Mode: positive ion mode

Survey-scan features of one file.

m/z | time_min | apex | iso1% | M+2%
277.218 | 10.86 | 5.9e1 | - | -
113.965 | 10.87 | 5.5e1 | - | -
141.962 | 10.87 | 5.1e1 | - | -
186.962 | 10.90 | 5.4e1 | - | -
518.325 | 10.92 | 1.1e2 | - | -
333.242 | 11.02 | 5.9e1 | - | -
158.963 | 11.04 | 9.1e1 | - | -
478.294 | 11.08 | 7.1e1 | 34 | -
520.341 | 11.11 | 2.3e2 | - | -
478.288 | 11.14 | 6.1e1 | - | -
521.346 | 11.17 | 7.9e1 | - | -
487.249 | 11.28 | 8.4e1 | - | -
333.246 | 11.32 | 7.7e1 | - | -
478.293 | 11.37 | 2.8e2 | - | -
521.340 | 11.41 | 1.9e2 | - | -
520.338 | 11.42 | 6.0e2 | 30 | 11
479.294 | 11.42 | 6.9e1 | - | -
353.267 | 11.45 | 9.9e1 | - | -
478.288 | 11.63 | 1.5e2 | - | -
478.293 | 11.66 | 1.6e2 | - | -
521.336 | 11.69 | 1.1e2 | - | -
521.344 | 11.72 | 1.0e2 | - | -
353.269 | 11.78 | 7.0e1 | - | -
158.962 | 11.83 | 7.3e1 | - | -
454.296 | 12.00 | 9.7e1 | - | -
496.341 | 12.07 | 2.1e2 | - | -
158.964 | 12.28 | 5.8e1 | - | -
522.355 | 12.41 | 1.1e2 | - | -
158.964 | 12.44 | 5.4e1 | - | -
522.356 | 12.66 | 6.0e1 | - | -
184.985 | 12.68 | 5.4e1 | - | -
158.963 | 12.77 | 5.7e1 | 15 | -
139.989 | 12.84 | 5.8e1 | - | -
184.987 | 12.91 | 5.4e1 | - | -
184.984 | 12.97 | 5.2e1 | - | -
184.989 | 13.22 | 5.7e1 | - | -
143.961 | 13.23 | 5.4e1 | - | -
184.984 | 13.30 | 5.5e1 | - | -
311.262 | 13.36 | 8.1e1 | - | -
184.988 | 13.36 | 5.2e1 | - | -
139.989 | 13.38 | 6.7e1 | - | -
184.987 | 13.42 | 6.3e1 | - | -
311.265 | 13.46 | 6.8e1 | - | -
143.962 | 13.57 | 5.6e1 | - | -
184.990 | 13.71 | 6.0e1 | - | -
311.259 | 13.72 | 5.7e1 | - | -
139.990 | 13.84 | 8.5e1 | - | -
143.962 | 13.94 | 6.1e1 | - | -
143.964 | 14.03 | 5.4e1 | - | -
279.234 | 14.11 | 9.7e1 | - | -
497.316 | 14.18 | 8.1e1 | - | -
465.264 | 14.19 | 1.4e2 | - | -
384.696 | 14.21 | 5.6e1 | - | -
385.194 | 14.22 | 6.0e1 | - | -
733.453 | 14.23 | 2.0e2 | 46 | -
711.467 | 14.24 | 2.8e2 | 40 | -
549.417 | 14.24 | 1.8e2 | 40 | -
384.195 | 14.24 | 1.3e2 | - | -
728.495 | 14.24 | 1.1e2 | - | -
447.253 | 14.24 | 1.1e2 | - | -
813.385 | 14.24 | 5.3e1 | - | -
531.407 | 14.25 | 3.8e2 | 36 | 10
615.415 | 14.25 | 8.0e1 | - | -
617.420 | 14.27 | 1.5e2 | 43 | -
447.250 | 14.27 | 1.1e2 | - | -
600.418 | 14.27 | 2.0e2 | 46 | 16
599.411 | 14.27 | 1.6e2 | - | -
617.414 | 14.27 | 1.5e2 | - | -
729.497 | 14.27 | 6.7e1 | - | -
672.431 | 14.27 | 6.3e1 | - | -
633.415 | 14.28 | 2.0e2 | 44 | -
616.411 | 14.28 | 1.4e2 | - | -
143.961 | 14.28 | 6.5e1 | - | -
615.407 | 14.30 | 8.0e1 | - | -
243.887 | 14.33 | 5.2e1 | - | -
465.269 | 14.43 | 1.0e2 | - | -
465.262 | 14.49 | 1.0e2 | - | -
447.250 | 14.52 | 8.8e1 | 41 | -
465.258 | 14.65 | 8.9e1 | - | -
731.435 | 14.65 | 5.7e1 | 73 | -
529.395 | 14.66 | 8.1e1 | - | -
529.385 | 14.68 | 8.8e1 | - | -
726.481 | 14.68 | 5.8e1 | 44 | -
637.308 | 14.69 | 1.9e2 | 36 | -
447.252 | 14.71 | 7.3e1 | - | -
726.476 | 14.72 | 5.4e1 | - | -
731.440 | 14.72 | 5.3e1 | - | -
465.269 | 14.82 | 7.8e1 | - | -
447.254 | 14.82 | 7.4e1 | - | -
465.263 | 14.85 | 7.9e1 | - | -
143.961 | 14.87 | 6.9e1 | - | -
243.890 | 14.88 | 8.0e1 | - | -
337.171 | 14.99 | 8.0e1 | - | -
186.983 | 15.04 | 5.6e1 | - | -
243.886 | 15.05 | 1.1e2 | - | -
223.991 | 15.05 | 5.5e1 | - | -
145.958 | 15.09 | 5.1e1 | - | -
284.917 | 15.10 | 5.1e1 | - | -
245.885 | 15.11 | 5.2e1 | - | -
141.984 | 15.12 | 9.3e1 | - | -
184.987 | 15.13 | 1.2e2 | - | -
113.016 | 15.14 | 9.6e1 | - | -
140.996 | 15.14 | 7.5e1 | - | -
243.889 | 15.16 | 1.2e2 | - | -
145.961 | 15.16 | 5.7e1 | - | -
111.016 | 15.20 | 8.1e2 | - | -
112.015 | 15.20 | 4.3e2 | - | -
111.521 | 15.20 | 1.5e2 | - | -
223.991 | 15.20 | 5.6e1 | - | -
143.961 | 15.21 | 1.2e2 | - | -
591.254 | 15.21 | 1.1e2 | - | -
115.967 | 15.21 | 5.3e1 | - | -
100.509 | 15.22 | 2.3e2 | - | -
591.265 | 15.24 | 1.1e2 | - | -
186.986 | 15.24 | 5.4e1 | - | -
829.507 | 15.24 | 5.3e1 | 59 | -
182.966 | 15.25 | 7.8e1 | - | -
144.984 | 15.25 | 6.2e1 | - | -
589.243 | 15.26 | 1.4e2 | 41 | -
139.990 | 15.27 | 1.9e2 | - | -
100.013 | 15.27 | 6.5e1 | - | -
112.518 | 15.28 | 9.7e1 | - | -
592.265 | 15.29 | 6.8e1 | - | -
593.275 | 15.30 | 8.5e2 | 40 | -
182.963 | 15.32 | 7.0e1 | - | -
145.961 | 15.35 | 5.5e1 | - | -
144.985 | 15.37 | 6.1e1 | - | -
186.982 | 15.37 | 5.7e1 | - | -
139.990 | 15.38 | 1.6e2 | - | -
143.962 | 15.45 | 9.9e1 | - | -
593.279 | 15.57 | 9.2e1 | - | -
600.412 | 15.59 | 8.7e1 | - | -
599.418 | 15.60 | 8.2e1 | - | -
617.418 | 15.61 | 8.9e1 | - | -
601.431 | 15.61 | 5.2e1 | - | -
338.342 | 15.66 | 1.8e2 | - | -
184.988 | 15.66 | 7.7e1 | - | -
338.346 | 15.67 | 1.8e2 | - | -
384.354 | 15.67 | 6.5e1 | - | -
141.985 | 15.67 | 5.9e1 | - | -
406.335 | 15.68 | 9.5e1 | - | -
384.346 | 15.68 | 7.0e1 | - | -
531.400 | 15.68 | 6.9e1 | - | -
571.402 | 15.69 | 1.4e2 | - | -
572.396 | 15.69 | 5.7e1 | - | -
144.985 | 15.72 | 6.3e1 | - | -
144.981 | 15.75 | 6.6e1 | - | -
578.564 | 15.75 | 5.6e1 | - | -
841.525 | 15.75 | 5.3e1 | 71 | -
395.224 | 15.80 | 1.2e2 | 30 | 65
550.537 | 15.81 | 5.1e1 | - | -
182.965 | 15.82 | 5.2e1 | - | -
566.561 | 15.86 | 6.2e1 | - | -
580.578 | 15.87 | 5.2e1 | - | -
564.546 | 15.89 | 5.2e1 | - | -
592.579 | 15.91 | 5.4e1 | - | -
813.512 | 15.95 | 1.8e2 | 43 | -
284.296 | 15.96 | 2.9e2 | 24 | -
285.303 | 15.96 | 7.5e1 | - | -
600.419 | 15.99 | 1.4e2 | 51 | -
617.424 | 15.99 | 9.9e1 | - | -
633.426 | 15.99 | 6.2e1 | - | -
599.405 | 16.00 | 9.5e1 | - | -
184.986 | 16.00 | 5.9e1 | - | -
310.301 | 16.02 | 1.7e3 | - | -
311.314 | 16.02 | 6.4e2 | 15 | -
367.285 | 16.02 | 3.1e2 | - | -
293.285 | 16.02 | 8.6e1 | - | -
368.293 | 16.02 | 8.1e1 | - | -
349.279 | 16.02 | 6.0e1 | - | -
620.608 | 16.02 | 5.6e1 | - | -
811.491 | 16.07 | 9.3e1 | - | -
143.962 | 16.07 | 5.5e1 | - | -
812.509 | 16.07 | 5.8e1 | - | -
606.590 | 16.10 | 5.1e1 | - | -
594.587 | 16.11 | 6.0e1 | - | -
184.988 | 16.12 | 6.0e1 | - | -
580.584 | 16.14 | 5.8e1 | - | -
319.304 | 16.17 | 1.3e2 | - | -
336.325 | 16.18 | 7.1e2 | 27 | -
338.342 | 16.18 | 7.8e1 | - | -
566.560 | 16.18 | 5.7e1 | - | -
599.410 | 16.19 | 5.3e1 | - | -
601.423 | 16.21 | 9.0e1 | - | -
585.434 | 16.22 | 8.5e1 | - | -
584.425 | 16.22 | 6.5e1 | - | -
594.594 | 16.23 | 5.1e1 | - | -
144.984 | 16.25 | 8.0e1 | - | -
607.288 | 16.31 | 4.5e2 | 39 | -
606.284 | 16.31 | 2.8e2 | - | -
607.293 | 16.32 | 4.4e2 | 40 | -
146.980 | 16.40 | 5.5e1 | - | -
338.348 | 16.40 | 5.1e1 | - | -
146.983 | 16.44 | 5.2e1 | - | -
813.513 | 16.48 | 1.8e2 | 48 | -
607.294 | 16.48 | 6.5e1 | 42 | -
610.187 | 16.49 | 1.9e2 | - | -
612.186 | 16.50 | 9.1e1 | - | -
611.188 | 16.51 | 1.2e2 | - | -
624.199 | 16.51 | 6.7e1 | - | -
324.332 | 16.53 | 7.9e1 | - | -
101.071 | 16.62 | 1.5e2 | - | -
413.265 | 16.66 | 9.4e2 | - | -
391.285 | 16.66 | 6.3e2 | 32 | -
414.274 | 16.66 | 2.8e2 | - | -
803.546 | 16.66 | 2.1e2 | 49 | -
149.024 | 16.66 | 1.7e2 | - | -
436.345 | 16.66 | 6.0e1 | - | -
415.271 | 16.66 | 5.7e1 | - | -
279.162 | 16.67 | 8.0e1 | - | -
144.982 | 16.68 | 7.0e1 | - | -
393.298 | 16.69 | 2.4e2 | - | -
536.168 | 16.83 | 1.9e2 | 52 | 42
957.558 | 16.97 | 3.4e2 | 66 | -
953.590 | 16.97 | 8.0e1 | - | -
144.986 | 16.97 | 6.6e1 | - | -
975.546 | 16.99 | 7.9e1 | - | -
338.306 | 17.00 | 2.6e3 | - | -
675.674 | 17.00 | 2.0e3 | 50 | 13
338.876 | 17.00 | 1.1e3 | - | -
339.142 | 17.00 | 4.4e2 | - | -
340.035 | 17.00 | 3.9e2 | - | -
338.779 | 17.00 | 2.9e2 | - | -
339.889 | 17.00 | 2.5e2 | - | -
406.328 | 17.00 | 2.5e2 | 25 | -
613.483 | 17.00 | 2.2e2 | - | -
340.782 | 17.00 | 2.1e2 | - | -
339.655 | 17.00 | 2.0e2 | - | -
228.197 | 17.00 | 1.6e2 | 18 | -
340.169 | 17.00 | 1.4e2 | - | -
968.628 | 17.00 | 1.3e2 | - | -
339.514 | 17.00 | 1.1e2 | - | -
341.155 | 17.00 | 1.0e2 | 62 | -
1274.929 | 17.00 | 1.0e2 | - | -
321.315 | 17.01 | 4.5e2 | 30 | -
266.173 | 17.01 | 1.2e2 | - | -
339.789 | 17.01 | 1.1e2 | - | -
1896.148 | 17.01 | 8.5e1 | 93 | -
1275.913 | 17.01 | 8.0e1 | 55 | -
250.180 | 17.01 | 1.8e2 | 21 | -
312.329 | 17.02 | 2.5e2 | 22 | -
614.492 | 17.03 | 1.3e2 | - | -
959.568 | 17.04 | 2.4e3 | 52 | 19
954.612 | 17.04 | 7.2e2 | 61 | 23
968.616 | 17.05 | 1.2e2 | - | -
928.562 | 17.05 | 1.1e2 | - | -
1027.566 | 17.05 | 8.9e1 | - | -
982.643 | 17.05 | 5.4e1 | - | -
854.449 | 17.06 | 9.5e1 | - | -
933.518 | 17.06 | 3.7e2 | 53 | -
893.485 | 17.06 | 2.4e2 | 50 | -
915.448 | 17.06 | 7.9e1 | - | -
853.455 | 17.08 | 2.0e2 | 51 | -
888.521 | 17.08 | 7.5e1 | - | -
608.601 | 17.08 | 5.5e1 | - | -
935.514 | 17.10 | 6.4e1 | - | -
592.571 | 17.10 | 5.5e1 | - | -
580.581 | 17.11 | 5.5e1 | - | -
975.563 | 17.11 | 5.5e1 | - | -
742.489 | 17.13 | 5.7e1 | - | -
694.496 | 17.14 | 1.7e2 | 58 | -
708.511 | 17.15 | 3.1e2 | - | -
764.532 | 17.15 | 3.1e2 | 43 | -
663.456 | 17.15 | 1.6e2 | 57 | -
606.589 | 17.15 | 6.3e1 | - | -
747.519 | 17.15 | 5.5e1 | - | -
750.522 | 17.16 | 3.7e2 | - | -
685.437 | 17.16 | 2.7e2 | 45 | 13
763.515 | 17.16 | 2.6e2 | - | -
957.556 | 17.17 | 5.2e1 | - | -
783.504 | 17.17 | 9.3e1 | - | -
634.621 | 17.18 | 5.1e1 | - | -
795.495 | 17.20 | 8.9e1 | - | -
590.557 | 17.23 | 5.1e1 | 62 | -
596.597 | 17.25 | 5.2e1 | - | -
443.340 | 17.26 | 5.5e1 | - | -
578.564 | 17.29 | 6.2e1 | - | -
594.583 | 17.34 | 6.6e1 | - | -
648.629 | 17.39 | 6.0e1 | - | -
646.615 | 17.39 | 5.5e1 | - | -
634.610 | 17.41 | 5.4e1 | - | -
566.558 | 17.42 | 5.7e1 | - | -
865.510 | 17.43 | 1.5e2 | - | -
833.472 | 17.44 | 1.7e2 | 56 | 21
797.511 | 17.44 | 7.3e3 | 47 | 14
792.562 | 17.44 | 3.4e3 | 51 | 17
1572.042 | 17.44 | 1.3e3 | 97 | 47
806.574 | 17.44 | 1.3e3 | 50 | -
613.480 | 17.44 | 1.1e3 | 50 | -
691.404 | 17.44 | 6.4e2 | 44 | 14
820.594 | 17.44 | 5.9e2 | 58 | -
862.603 | 17.44 | 2.6e2 | 47 | -
1567.089 | 17.44 | 1.4e2 | 111 | -
859.599 | 17.44 | 1.3e2 | 60 | -
818.570 | 17.44 | 1.1e2 | - | -
686.454 | 17.44 | 1.1e2 | 45 | -
836.569 | 17.44 | 8.7e1 | - | -
765.442 | 17.44 | 8.0e1 | - | -
854.564 | 17.44 | 7.7e1 | - | -
876.608 | 17.44 | 7.2e1 | 51 | -
837.601 | 17.44 | 6.0e1 | - | -
700.452 | 17.44 | 5.4e1 | - | -
771.465 | 17.45 | 1.1e3 | 47 | 15
731.433 | 17.45 | 8.3e2 | 43 | 14
766.503 | 17.45 | 3.0e2 | - | -
843.522 | 17.45 | 1.3e2 | - | -
780.520 | 17.45 | 9.7e1 | - | -
749.454 | 17.45 | 6.8e1 | - | -
768.518 | 17.45 | 5.2e1 | - | -
594.592 | 17.45 | 5.2e1 | - | -
762.469 | 17.45 | 5.2e1 | - | -
753.402 | 17.46 | 3.6e2 | 43 | -
833.463 | 17.46 | 1.7e2 | - | -
813.487 | 17.46 | 1.7e2 | - | -
788.474 | 17.46 | 1.1e2 | - | -
805.483 | 17.46 | 8.6e1 | - | -
705.392 | 17.46 | 5.7e1 | - | -
634.622 | 17.46 | 5.5e1 | - | -
961.595 | 17.50 | 5.6e1 | - | -
592.570 | 17.51 | 5.6e1 | - | -
959.563 | 17.52 | 6.4e1 | - | -
620.608 | 17.52 | 5.3e1 | - | -
961.579 | 17.53 | 6.9e1 | - | -
604.580 | 17.53 | 5.4e1 | - | -
606.596 | 17.54 | 5.5e1 | - | -
648.646 | 17.56 | 5.3e1 | - | -
580.571 | 17.57 | 5.3e1 | - | -
100.112 | 17.58 | 1.3e2 | - | -
201.232 | 17.58 | 7.0e1 | - | -
171.185 | 17.59 | 2.9e2 | - | -
102.128 | 17.59 | 7.2e1 | - | -
103.958 | 17.60 | 1.2e2 | - | -
636.629 | 17.61 | 5.5e1 | - | -
467.102 | 17.61 | 1.3e2 | 32 | -
158.964 | 17.64 | 7.6e1 | - | -
959.569 | 17.64 | 6.3e1 | - | -
226.954 | 17.65 | 1.4e2 | - | -
430.913 | 17.65 | 7.2e1 | - | -
362.928 | 17.65 | 5.4e1 | - | -
265.965 | 17.66 | 7.2e1 | - | -
430.919 | 17.66 | 7.0e1 | - | -
608.601 | 17.66 | 6.6e1 | - | -
664.663 | 17.66 | 5.8e1 | - | -
592.578 | 17.66 | 5.6e1 | - | -
632.607 | 17.66 | 5.1e1 | - | -
582.596 | 17.68 | 5.3e1 | - | -
634.606 | 17.69 | 5.1e1 | - | -
578.552 | 17.71 | 6.0e1 | - | -
636.635 | 17.72 | 5.7e1 | - | -
552.548 | 17.72 | 5.2e1 | - | -
596.600 | 17.72 | 5.1e1 | - | -
620.611 | 17.74 | 5.9e1 | - | -
606.591 | 17.75 | 5.8e1 | - | -
622.609 | 17.75 | 5.3e1 | - | -
566.559 | 17.77 | 5.3e1 | - | -
144.981 | 17.79 | 4.1e2 | - | -
146.981 | 17.79 | 2.3e2 | - | -
103.957 | 17.79 | 1.7e2 | - | -
491.814 | 17.81 | 2.8e2 | - | -
486.823 | 17.81 | 2.3e2 | 30 | 96
959.566 | 17.81 | 1.4e2 | - | -
149.954 | 17.82 | 3.5e2 | - | -
490.820 | 17.82 | 3.2e2 | - | -
151.951 | 17.82 | 2.2e2 | - | -
449.794 | 17.82 | 2.0e2 | - | -
467.803 | 17.82 | 1.6e2 | - | -
115.966 | 17.82 | 1.1e2 | - | -
306.892 | 17.82 | 8.9e1 | - | -
102.507 | 17.82 | 8.2e1 | - | -
451.793 | 17.82 | 7.8e1 | - | -
262.861 | 17.82 | 5.8e1 | - | -
137.969 | 17.83 | 5.1e1 | - | -
186.958 | 17.83 | 3.3e2 | - | -
270.887 | 17.83 | 1.0e2 | - | -
169.981 | 17.83 | 6.4e1 | - | -
165.987 | 17.85 | 6.6e1 | - | -
241.883 | 17.87 | 5.0e2 | 20 | -
213.892 | 17.87 | 7.2e1 | - | -
239.893 | 17.88 | 6.7e1 | - | -
341.814 | 17.88 | 6.1e1 | 38 | -
253.909 | 17.88 | 5.6e1 | - | -
172.958 | 17.89 | 9.5e1 | - | -
131.932 | 17.89 | 8.8e1 | - | -
112.959 | 17.90 | 5.3e1 | - | -
149.954 | 17.91 | 5.1e1 | - | -
110.018 | 17.94 | 2.1e2 | - | -
158.960 | 17.94 | 5.2e2 | 18 | -
128.953 | 17.94 | 1.9e2 | 9 | -
453.786 | 17.94 | 6.4e1 | - | -
275.889 | 17.94 | 5.8e1 | - | -
408.787 | 17.95 | 8.9e1 | - | -
171.995 | 17.95 | 7.5e1 | - | -
147.969 | 17.96 | 6.8e1 | - | -
130.967 | 17.99 | 2.6e2 | - | -
258.884 | 17.99 | 2.0e2 | - | -
141.956 | 18.01 | 6.4e2 | - | -
159.969 | 18.01 | 9.6e1 | - | -
408.790 | 18.02 | 8.4e1 | - | -
113.961 | 18.03 | 5.7e2 | - | -
154.991 | 18.03 | 1.7e2 | - | -
